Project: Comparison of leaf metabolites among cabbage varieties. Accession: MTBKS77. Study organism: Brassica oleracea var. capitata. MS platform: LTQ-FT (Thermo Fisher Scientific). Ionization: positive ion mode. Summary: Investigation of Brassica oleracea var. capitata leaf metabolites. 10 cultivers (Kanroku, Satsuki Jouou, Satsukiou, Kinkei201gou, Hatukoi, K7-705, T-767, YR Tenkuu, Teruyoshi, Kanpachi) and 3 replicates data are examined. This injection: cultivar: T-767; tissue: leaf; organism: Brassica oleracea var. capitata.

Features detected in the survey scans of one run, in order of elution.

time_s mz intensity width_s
2653 610.274 1.8e4 25
2653 389.111 1.1e4 52
2655 1139.570 1.4e4 74
2655 591.498 1.3e4 95
2655 1102.620 1.2e4 111
2655 811.877 8.4e3 20
2657 380.038 2.4e4 11
2657 1124.722 1.7e4 16
2657 540.604 1.6e4 9
2657 359.751 1.6e4 41
2658 718.517 7.9e3 23
2660 382.029 2.8e4 41
2660 1125.608 1.1e4 32
2660 612.289 1.1e4 16
2660 1104.705 1.1e4 45
2662 539.624 1.4e4 23
2662 1101.765 1.2e4 77
2662 753.550 9.1e3 22
2662 235.185 7.4e3 27
2664 309.997 2.0e4 38
2664 327.271 2.0e4 13
2665 1125.726 1.2e4 18
2665 1124.541 9.7e3 11
2667 718.546 1.9e4 43
2667 1121.731 1.2e4 13
2667 1219.776 9.5e3 31
2669 345.282 1.6e4 29
2669 1139.694 8.0e3 20
2669 609.314 6.6e3 18
2671 308.000 3.0e4 22
2671 954.591 1.4e4 14
2671 933.634 1.3e4 48
2671 223.648 1.2e4 14
2671 810.454 1.2e4 9
2671 726.435 5.7e3 7
2673 269.815 1.2e4 14
2673 239.212 8.8e3 11
2673 378.048 6.7e3 27
2676 1133.741 1.6e4 25
2678 702.213 1.4e4 14
2678 611.263 6.3e3 9
2678 236.187 5.4e3 13
2678 937.617 4.4e3 22
2683 811.919 3.2e4 209
2685 381.035 4.0e4 18
2685 610.273 1.4e4 14
2685 643.587 1.1e4 11
2685 937.531 9.3e3 20
2685 776.524 8.9e3 13
2685 381.026 8.8e3 11
2685 612.290 8.7e3 18
2685 610.209 7.7e3 16
2687 954.645 1.5e4 61
2687 1121.731 1.1e4 20
2691 308.000 3.2e4 18
2691 954.558 3.1e4 59
2691 480.157 2.3e4 94
2691 1495.704 1.7e4 43
2691 539.616 1.2e4 22
2691 613.504 1.1e4 70
2691 345.281 1.1e4 9
2691 614.462 9.1e3 52
2691 1102.632 7.9e3 14
2692 613.472 1.5e4 23
2692 541.274 1.1e4 14
2692 754.540 7.9e3 25
2692 810.841 5.1e3 9
2694 654.509 1.6e4 11
2694 541.615 1.4e4 25
2694 235.173 1.2e4 140
2694 377.047 1.1e4 45
2694 405.196 9.5e3 13
2694 810.956 8.4e3 41
2696 327.271 2.6e4 45
2696 380.038 2.5e4 7
2698 1124.721 2.1e4 34
2698 540.604 1.4e4 11
2698 376.021 1.3e4 16
2698 378.018 1.2e4 41
2698 727.348 9.0e3 52
2700 382.029 3.1e4 16
2700 266.232 3.0e4 18
2700 613.458 2.1e4 61
2700 249.206 1.4e4 16
2700 1105.667 1.4e4 16
2700 1218.772 1.3e4 36
2700 775.498 1.3e4 56
2700 1140.575 1.1e4 54
2701 308.000 2.5e4 13
2701 960.573 1.6e4 47
2701 957.625 9.6e3 22
2703 463.130 3.0e4 70
2703 470.357 1.6e4 45
2705 1278.707 1.2e4 16
2705 614.475 8.2e3 13
2707 235.185 1.1e4 34
2707 540.622 1.0e4 34
2707 266.227 7.1e3 20
2709 776.539 3.3e4 59
2709 464.130 8.7e3 22
